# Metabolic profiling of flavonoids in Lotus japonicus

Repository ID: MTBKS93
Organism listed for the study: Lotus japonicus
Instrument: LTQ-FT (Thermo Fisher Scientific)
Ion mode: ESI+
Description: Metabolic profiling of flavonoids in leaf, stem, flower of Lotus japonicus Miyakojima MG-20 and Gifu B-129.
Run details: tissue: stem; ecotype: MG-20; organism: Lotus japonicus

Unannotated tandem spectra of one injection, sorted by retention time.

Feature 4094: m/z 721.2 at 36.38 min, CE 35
251.0|7
279.1|13
291.0|15
311.0|63
323.1|100
325.1|11
335.1|10
340.6|16
340.9|31
341.2|25
528.8|11
561.0|12
561.2|12
561.4|10
561.8|34
562.2|41
562.5|39
563.2|8
588.3|7
588.7|11
676.2|10
689.1|13
690.1|8
701.7|10
702.1|9
702.5|7
702.9|10
703.2|10

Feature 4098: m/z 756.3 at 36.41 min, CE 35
251.1|6
279.1|14
291.1|8
311.0|55
312.0|7
323.0|77
324.2|5
325.1|27
340.9|78
341.9|4
358.6|5
359.0|6
398.0|10
442.9|4
510.9|4
529.1|5
558.9|7
559.2|6
588.8|25
624.0|4
633.0|5
712.2|4
719.8|3
720.2|16
720.8|100
721.7|10
722.1|8
737.9|4

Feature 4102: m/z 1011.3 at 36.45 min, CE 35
348.9|4
451.0|36
452.1|5
493.0|52
493.8|4
494.0|4
534.8|4
535.8|4
536.1|6
536.9|100
537.7|5
537.9|7
742.9|4
744.9|4
764.1|4
766.8|4
784.9|9
802.3|7
802.7|15
964.9|4
965.3|4
974.8|7
975.1|6
987.9|4
992.6|4
992.9|5
993.1|4
998.9|5

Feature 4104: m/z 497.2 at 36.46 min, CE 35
226.9|3
227.1|3
233.2|1
243.0|1
245.0|5
249.0|5
271.0|7
286.9|3
288.9|22
290.0|3
393.2|3
395.2|1
411.1|11
412.1|2
435.2|5
436.2|1
453.1|100
454.1|25
479.1|5
480.0|2

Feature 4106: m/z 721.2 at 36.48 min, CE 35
231.1|6
251.1|10
263.0|8
279.0|9
291.1|24
311.1|59
323.0|100
325.1|13
335.0|6
340.9|42
381.2|6
389.2|6
511.2|6
528.8|8
541.0|6
558.6|8
561.3|8
561.7|13
562.1|15
562.4|13
588.8|13
589.0|13
689.1|22
690.1|11
690.4|7
701.4|8
701.8|6
704.0|6

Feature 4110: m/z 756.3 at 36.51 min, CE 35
279.1|16
291.1|6
311.1|52
323.0|69
324.9|18
325.2|18
340.9|73
341.8|6
342.0|6
358.9|9
362.8|5
442.9|6
472.8|5
529.0|6
558.8|5
588.8|29
622.3|5
633.1|5
720.1|11
720.8|100
722.1|63
723.2|27
724.1|11
736.3|5
736.6|6
737.0|7
737.9|5
739.0|7

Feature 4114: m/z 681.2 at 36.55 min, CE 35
287.0|84
288.1|5
301.1|1
319.0|2
319.2|2
337.0|2
433.0|100
433.9|6
505.2|2
517.1|1
523.9|2
534.9|3
535.1|2
643.8|1
645.1|2
649.1|2
660.9|1
661.9|2
662.1|2
662.4|1
663.0|8
663.7|1
664.1|1

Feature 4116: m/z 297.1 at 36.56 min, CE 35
146.9|100
147.9|2
148.1|1
164.9|5
278.9|19
280.1|1

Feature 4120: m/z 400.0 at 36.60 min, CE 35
147.0|2
261.1|1
267.9|1
279.1|2
280.9|3
287.1|1
296.9|2
303.0|1
307.0|3
312.8|1
328.9|13
330.8|7
340.8|1
341.0|1
353.7|4
357.4|1
358.9|100
359.8|5
363.1|1
368.8|2
369.3|5
369.7|9
376.7|1
381.0|6
381.8|20
382.4|2
382.9|4
383.9|1

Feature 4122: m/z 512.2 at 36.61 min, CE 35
301.1|3
319.0|5
349.0|4
381.0|3
389.9|5
427.0|3
433.1|4
438.8|4
442.9|6
443.8|3
446.8|3
459.2|5
464.7|3
465.9|3
466.8|10
467.2|5
468.2|5
469.0|7
469.4|3
470.8|4
477.1|100
480.1|5
486.5|3
491.2|4
492.9|7
493.4|4
494.7|72
501.5|3

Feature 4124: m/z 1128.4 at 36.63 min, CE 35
340.8|3
341.3|3
769.8|3
810.7|4
838.7|3
930.8|4
931.8|2
932.0|3
948.2|3
978.1|3
997.4|6
997.6|4
1027.6|3
1040.6|3
1066.6|3
1067.3|9
1067.7|10
1068.6|100
1069.5|20
1070.7|5
1080.0|10
1080.9|5
1083.0|3
1092.0|5
1098.6|5
1108.6|24
1110.0|79
1111.0|24

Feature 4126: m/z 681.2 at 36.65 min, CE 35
286.9|95
287.9|9
301.1|2
319.1|3
336.9|5
337.1|5
433.0|100
434.0|12
515.9|4
519.0|3
524.1|6
533.0|3
534.1|2
534.9|6
579.0|8
639.9|3
640.6|6
640.9|11
645.1|7
646.1|3
649.1|4
661.2|3
661.9|4
662.3|4
662.7|7
663.1|15
664.0|5
666.8|4
